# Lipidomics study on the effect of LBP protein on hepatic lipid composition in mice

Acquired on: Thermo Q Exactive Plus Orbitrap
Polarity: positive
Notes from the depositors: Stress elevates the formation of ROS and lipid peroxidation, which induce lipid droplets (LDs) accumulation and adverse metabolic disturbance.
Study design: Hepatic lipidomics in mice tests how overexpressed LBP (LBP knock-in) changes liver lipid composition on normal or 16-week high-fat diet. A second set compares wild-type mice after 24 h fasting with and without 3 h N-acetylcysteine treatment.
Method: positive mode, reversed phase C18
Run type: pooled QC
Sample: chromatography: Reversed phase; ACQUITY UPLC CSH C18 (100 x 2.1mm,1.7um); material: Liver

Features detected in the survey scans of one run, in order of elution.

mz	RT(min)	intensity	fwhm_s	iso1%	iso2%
385.2754	5.94	3.7e6	8	25	4
889.5034	5.94	2.3e6	8	56	16
867.5216	5.94	1.2e6	8	56	18
911.4855	5.94	9.2e5	8	59	18
912.5784	5.94	5.3e5	7	48	-
905.4703	5.94	3.5e5	8	59	-
790.5636	5.97	1.2e6	25	44	14
774.5685	5.97	5.9e5	8	51	16
596.5131	5.97	4.2e5	7	38	-
876.8057	5.99	3.5e5	6	-	-
826.6006	6.04	7.8e5	8	52	12
312.3276	6.11	2.7e6	7	20	-
649.6647	6.11	9.2e5	7	47	-
675.6802	6.13	7.9e6	7	49	12
810.5321	6.13	7.5e5	7	49	-
422.2962	6.13	5.5e5	7	31	-
798.5684	6.13	3.5e5	16	48	-
624.4509	6.15	1.6e6	7	32	-
814.5636	6.15	1.1e6	7	52	29
852.6158	6.15	9.8e5	7	43	15
321.3168	6.15	8.5e5	7	23	-
360.3253	6.15	8.0e5	8	21	-
774.5683	6.18	5.9e5	8	48	-
860.5479	6.22	2.3e6	8	56	17
361.2752	6.22	6.6e5	8	25	-
865.5032	6.22	6.4e5	8	54	-
843.5212	6.22	4.7e5	7	55	-
854.5435	6.24	1.2e6	11	45	10
876.8054	6.27	7.1e5	5	54	-
874.7891	6.27	4.6e5	5	62	-
881.7608	6.27	4.5e5	5	59	-
934.6449	6.29	1.0e7	7	63	21
939.6000	6.29	9.2e6	7	61	21
961.6560	6.29	2.4e6	7	-	-
962.6711	6.29	2.4e6	7	49	18
886.5634	6.29	1.1e6	7	53	18
876.5250	6.29	4.2e5	7	47	-
955.5742	6.31	4.9e6	7	60	27
656.5136	6.31	1.5e6	12	40	11
661.4689	6.31	1.3e6	18	41	9
297.2801	6.31	1.2e6	7	23	-
976.6690	6.31	7.2e5	5	56	17
265.2539	6.31	3.7e5	7	-	-
604.4642	6.33	5.1e5	10	40	-
484.4749	6.36	1.5e6	11	31	6
596.2264	6.36	7.3e5	7	52	34
836.5480	6.38	4.6e6	7	51	19
841.5034	6.38	1.8e6	7	54	-
337.2752	6.38	1.7e6	7	23	-
385.2754	6.38	1.5e6	8	25	-
819.5216	6.38	1.0e6	7	46	15
863.4853	6.38	8.4e5	7	53	-
684.5460	6.38	4.7e5	15	39	-
864.5792	6.38	3.8e5	10	62	26
774.5102	6.40	3.6e5	7	53	-
810.5690	6.43	8.5e5	8	44	-
814.5638	6.43	4.0e5	12	-	-
642.4404	6.45	1.3e6	7	42	11
670.4734	6.45	6.8e5	8	46	-
687.4850	6.47	4.1e5	18	42	14
822.5691	6.49	6.1e5	8	51	-
606.4801	6.54	1.4e6	7	31	-
480.2807	6.54	3.4e5	7	-	-
628.4617	6.54	3.3e5	7	35	-
484.4751	6.56	1.0e6	8	30	-
783.5961	6.56	6.0e5	7	50	16
812.5482	6.66	8.0e5	7	55	-
826.6002	6.66	4.4e5	8	51	-
817.5038	6.66	4.2e5	7	60	-
361.2754	6.66	3.5e5	7	-	-
886.5644	6.68	1.3e6	7	57	19
891.5195	6.68	6.0e5	7	60	17
385.2755	6.68	5.4e5	7	25	-
387.2914	6.68	4.2e5	7	23	-
822.5693	6.70	6.3e5	10	53	-
862.5641	6.70	5.1e5	8	62	-
856.5173	6.70	4.6e5	10	53	-
814.5628	6.73	3.4e5	15	48	-
800.5268	6.77	4.1e5	10	49	-
798.5686	6.79	4.3e5	15	48	-
780.5207	6.79	3.4e5	7	51	19
576.4687	6.82	1.1e6	6	37	-
612.1655	6.82	9.2e5	7	56	40
337.2752	6.82	7.7e5	7	22	-
852.5587	6.84	1.2e6	7	55	-
788.5484	6.84	7.4e5	8	51	15
792.5794	6.84	5.8e5	7	44	-
793.5039	6.84	4.7e5	7	47	-
826.6000	6.87	5.7e5	10	51	18
874.5471	6.87	5.3e5	10	52	20
776.5833	6.87	3.5e5	10	46	-
774.5687	6.89	4.7e5	17	54	-
778.5425	6.91	1.1e6	8	47	42
621.4314	6.91	4.2e5	8	34	-
862.5641	6.95	3.5e5	7	56	23
620.4956	6.98	1.1e6	7	35	-
576.4685	6.98	5.3e5	7	41	-
852.6155	6.98	3.8e5	10	60	-
536.5067	7.00	3.6e5	29	38	-
752.5268	7.02	8.8e5	8	45	-
832.5165	7.02	5.5e5	10	65	23
810.5688	7.02	4.0e5	7	47	-
226.9527	7.05	4.4e5	162	-	-
888.5794	7.05	3.6e5	7	51	20
776.2367	7.07	5.2e6	6	74	59
803.2476	7.07	6.0e5	6	-	-
804.2667	7.07	4.8e5	6	63	55
670.4720	7.09	2.0e6	5	44	11
698.5049	7.09	1.1e6	5	50	-
740.5511	7.09	7.4e5	5	48	-
776.5265	7.09	7.1e5	8	46	-
697.4823	7.09	4.4e5	5	-	-
754.5697	7.09	3.4e5	5	-	-
814.5637	7.12	9.6e5	8	50	16
874.5488	7.12	8.1e5	7	48	-
597.4915	7.12	5.2e5	7	40	-
905.5201	7.12	5.1e5	7	43	-
879.5044	7.12	5.1e5	7	45	-
623.5074	7.12	4.3e5	8	42	-
818.5953	7.14	7.1e5	14	50	14
337.2753	7.14	4.2e5	8	24	-
778.5423	7.16	6.2e6	7	47	19
800.5243	7.16	8.2e5	7	51	-
556.5328	7.16	7.9e5	7	36	-
831.5644	7.16	5.0e5	8	-	-
800.5831	7.16	3.5e5	12	48	-
876.8057	7.16	3.3e5	7	-	-
802.5425	7.18	2.4e6	11	52	-
828.5584	7.21	5.2e6	11	54	-
850.5415	7.23	9.2e5	17	52	-
810.5684	7.23	6.0e5	8	48	-
838.5637	7.25	6.2e6	7	50	17
843.5189	7.25	3.0e6	7	51	14
339.2909	7.25	2.7e6	7	23	-
385.2755	7.25	1.9e6	7	30	-
821.5365	7.25	1.5e6	7	40	-
865.5012	7.25	1.2e6	7	55	16
798.5689	7.25	6.8e5	10	49	-
866.5947	7.25	6.5e5	8	54	19
859.4859	7.25	3.7e5	8	56	-
933.4883	7.25	3.3e5	7	51	-
876.5643	7.28	4.0e5	11	53	-
782.5017	7.30	3.6e5	10	47	-
878.5736	7.32	6.9e6	6	59	19
608.4685	7.32	1.5e6	7	32	6
900.5584	7.32	1.3e6	7	55	18
842.5947	7.32	5.7e5	7	52	19
864.5781	7.32	4.6e5	12	57	-
830.5588	7.37	1.4e6	8	52	-
728.5265	7.39	1.3e6	8	46	14
806.5600	7.41	8.8e6	10	36	10
429.3747	7.41	2.3e6	7	33	-
882.5741	7.41	5.2e5	10	50	13
573.4907	7.46	3.4e5	8	43	-
556.5326	7.48	2.3e6	7	37	8
736.4952	7.48	1.9e6	8	46	14
876.8052	7.48	7.7e5	5	59	-
881.7605	7.48	4.6e5	7	62	-
874.7889	7.48	4.4e5	5	61	-
758.4770	7.48	3.9e5	8	48	-
435.3277	7.48	3.6e5	7	-	-
800.5234	7.50	3.9e6	7	52	-
772.5539	7.50	7.3e5	11	52	-
868.5118	7.50	6.3e5	7	46	-
814.5634	7.53	1.9e6	7	50	-
786.5105	7.53	1.5e6	17	50	12
819.5179	7.53	1.1e6	8	49	13
361.2751	7.53	7.5e5	6	24	-
797.5365	7.53	6.4e5	6	40	-
816.4973	7.53	4.7e5	8	-	-
841.5001	7.53	4.4e5	6	-	-
366.3744	7.55	6.7e5	7	-	-
382.4058	7.55	3.6e5	6	-	-
802.5391	7.57	6.5e6	7	48	-
675.5472	7.57	2.7e6	8	43	10
788.5488	7.57	1.7e6	6	51	-
599.5064	7.57	1.0e6	7	34	-
818.5124	7.57	8.8e5	8	-	-
870.5260	7.57	7.7e5	7	49	-
611.3682	7.57	6.3e5	7	-	-
697.5295	7.57	6.2e5	7	41	-
793.5019	7.57	6.1e5	7	-	-
656.4264	7.57	6.0e5	6	-	-
712.4922	7.57	4.8e5	11	-	-
822.5675	7.57	4.3e5	11	41	-
340.3588	7.57	3.9e5	6	-	-
612.4664	7.57	3.8e5	6	-	-
771.5216	7.57	3.6e5	6	-	-
900.5632	7.60	8.6e6	6	53	18
623.5065	7.60	5.2e6	6	44	12
905.5191	7.60	3.3e6	7	50	16
883.5367	7.60	2.7e6	6	51	17
462.1484	7.60	2.6e6	10	36	24
590.4841	7.60	2.0e6	7	37	-
830.5588	7.60	1.9e6	6	52	-
445.1219	7.60	1.1e6	11	44	24
927.5020	7.60	8.3e5	7	53	-
928.5935	7.60	6.5e5	7	46	-
842.5936	7.60	4.7e5	14	55	-
798.5689	7.60	4.4e5	26	52	-
